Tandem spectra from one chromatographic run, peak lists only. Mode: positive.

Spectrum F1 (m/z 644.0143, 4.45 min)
644.0063 [100] 640.9963 [28] 602.0371 [19] 624.0504 [11] 331.1479 [10] 585.0016 [9] 159.0120 [9] 402.9157 [9] 601.0152 [8] 587.6100 [8] 379.0054 [8] 580.9645 [8] 273.0739 [7] 472.8837 [7] 173.0047 [7] 554.0092 [7] 596.9008 [7] 510.9745 [7]

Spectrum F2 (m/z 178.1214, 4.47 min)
178.1200 [100] 119.0491 [25] 129.0755 [6] 134.0618 [6] 143.0672 [6] 158.0030 [6] 151.9763 [4] 107.0176 [4] 115.9657 [4]

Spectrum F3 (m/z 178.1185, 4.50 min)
178.1218 [100] 119.0470 [15] 170.9941 [10] 111.0202 [10] 129.0331 [7] 144.0567 [6] 134.8880 [5] 91.0519 [5]

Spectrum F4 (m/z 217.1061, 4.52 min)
217.1030 [100] 212.9975 [12] 187.9184 [9] 178.9547 [8] 194.9395 [8] 171.1456 [6]

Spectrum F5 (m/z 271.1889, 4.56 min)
111.1166 [100] 177.0441 [97] 97.0646 [90] 231.1349 [85] 85.0999 [77] 255.1519 [67] 141.0199 [64] 138.9989 [62] 95.0851 [59] 123.1182 [59] 156.0134 [59] 220.0064 [56] 253.2137 [56] 212.1051 [54] 212.1281 [51] 206.8924 [44] 221.0315 [44] 228.0557 [44]

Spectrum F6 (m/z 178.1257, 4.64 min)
178.1220 [100] 119.0481 [11] 153.9348 [4] 89.0064 [4] 95.0864 [4] 154.9407 [4] 118.0837 [3] 159.0022 [3] 91.0527 [3] 74.9309 [3] 148.0859 [2]

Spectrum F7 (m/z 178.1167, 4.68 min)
119.0471 [100] 114.9710 [32] 159.0047 [29] 85.0662 [24] 155.9801 [24] 128.9530 [22] 140.9976 [21] 74.9298 [18]

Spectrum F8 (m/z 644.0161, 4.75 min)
644.0157 [100] 622.0278 [19] 269.9973 [16] 397.2743 [15] 540.6044 [13] 602.0317 [13] 641.0004 [12] 244.1431 [10] 621.0717 [10] 601.0045 [9] 455.8263 [8] 248.9251 [8] 609.0593 [8] 641.9271 [8] 293.2116 [7] 582.0201 [7] 319.0071 [7] 603.0287 [7]

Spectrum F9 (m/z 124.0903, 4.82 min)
124.0866 [100] 99.9480 [8]

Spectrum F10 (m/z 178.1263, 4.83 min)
119.0491 [100] 149.0260 [37] 142.9897 [30] 170.9446 [24] 74.9309 [21] 91.0545 [21] 159.0069 [19]

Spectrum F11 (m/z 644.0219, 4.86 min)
640.9975 [100] 595.0080 [70] 634.4775 [68] 299.1043 [62] 602.9860 [62] 220.9682 [57] 399.0374 [57] 446.9604 [53] 574.9769 [53] 164.9250 [51] 599.7286 [51] 604.9929 [51] 258.2718 [45] 282.8435 [45] 309.0293 [43] 621.0077 [43] 480.9571 [40] 602.0168 [40]

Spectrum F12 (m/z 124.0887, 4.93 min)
124.0852 [100] 97.0738 [5]

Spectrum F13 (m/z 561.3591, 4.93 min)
561.3611 [100] 510.9672 [16] 301.7783 [11] 391.2271 [11] 187.0042 [11] 133.9677 [10] 338.9958 [10] 116.0755 [9] 416.2266 [8] 188.8665 [8] 399.9613 [7] 441.2346 [7] 300.1273 [7] 330.9867 [7] 490.1721 [7] 373.1407 [7] 401.0070 [6] 198.8712 [6]

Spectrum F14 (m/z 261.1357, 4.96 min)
230.0948 [100] 258.7638 [83]

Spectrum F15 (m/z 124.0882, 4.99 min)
124.0861 [100] 90.9489 [7] 113.9616 [5]

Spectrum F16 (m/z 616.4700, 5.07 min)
247.9321 [100] 246.9191 [92] 269.9335 [78] 245.9357 [76] 212.9142 [75] 267.9400 [71] 287.9446 [66] 413.9746 [59] 289.9435 [57] 243.9455 [55] 477.9835 [55] 290.9240 [55] 351.9573 [55] 540.0076 [54] 225.9324 [46] 411.9805 [44] 475.9950 [44] 248.9159 [42]

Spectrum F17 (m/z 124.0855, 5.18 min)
124.0853 [100] 116.9700 [5]

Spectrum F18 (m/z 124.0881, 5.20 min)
124.0858 [100] 83.0576 [10] 115.9406 [8] 78.0314 [7] 105.0320 [5]

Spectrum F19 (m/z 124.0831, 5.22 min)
124.0868 [100] 84.0459 [6] 107.0595 [6] 90.9478 [4]

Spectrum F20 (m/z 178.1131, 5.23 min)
91.0538 [100] 119.0498 [86] 93.0681 [67] 97.9908 [57] 120.0497 [57] 172.9530 [57] 150.0404 [55]

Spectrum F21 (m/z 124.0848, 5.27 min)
124.0865 [100] 117.8655 [5] 83.0599 [4]

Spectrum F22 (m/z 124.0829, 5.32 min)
124.0861 [100] 90.9467 [5]

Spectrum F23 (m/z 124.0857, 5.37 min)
124.0871 [100] 83.9295 [9] 121.9877 [8] 80.0435 [5]

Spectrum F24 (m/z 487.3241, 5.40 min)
487.3244 [100] 475.5446 [15] 442.1568 [14] 378.2990 [13] 442.1901 [12] 393.0986 [11] 267.0522 [11] 304.9493 [10] 319.1110 [10] 448.9503 [10] 423.9887 [9] 451.2174 [9] 227.0439 [8] 375.2824 [8] 420.1798 [8] 308.9817 [8] 176.9287 [7] 371.2172 [7]

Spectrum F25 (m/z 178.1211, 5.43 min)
178.1202 [100] 119.0541 [16] 136.9264 [8] 159.0067 [8] 125.9646 [7] 89.0611 [6] 151.0975 [6] 158.9671 [5]

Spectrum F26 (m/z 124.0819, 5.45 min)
124.0854 [100] 99.9453 [11] 91.9468 [4]

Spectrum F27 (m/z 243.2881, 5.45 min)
243.2873 [100] 85.1015 [40] 226.1239 [38] 134.0963 [36] 222.0089 [33] 160.0456 [31] 179.0007 [29] 218.0425 [29] 202.9769 [25] 200.0247 [23] 171.0185 [21]

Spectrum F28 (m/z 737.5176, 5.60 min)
597.0060 [100] 578.9610 [66] 490.7471 [60] 261.0312 [58] 327.1524 [52] 503.7712 [52] 437.1886 [50] 710.4656 [46] 350.9007 [44] 390.2272 [40] 621.4160 [40] 699.9030 [40] 601.0076 [38] 391.0167 [34] 427.1320 [32] 675.6500 [32] 735.0768 [32]

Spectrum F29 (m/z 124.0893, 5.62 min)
124.0861 [100] 84.0521 [8] 95.0454 [7] 102.9696 [7] 90.9445 [6]

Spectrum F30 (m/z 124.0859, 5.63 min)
124.0884 [100] 84.0549 [7] 83.0591 [6] 106.0799 [6]

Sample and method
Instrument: maXis
Study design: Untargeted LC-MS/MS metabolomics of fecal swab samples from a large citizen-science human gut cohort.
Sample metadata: run type: blank
Project: AmericanGut3K dataset
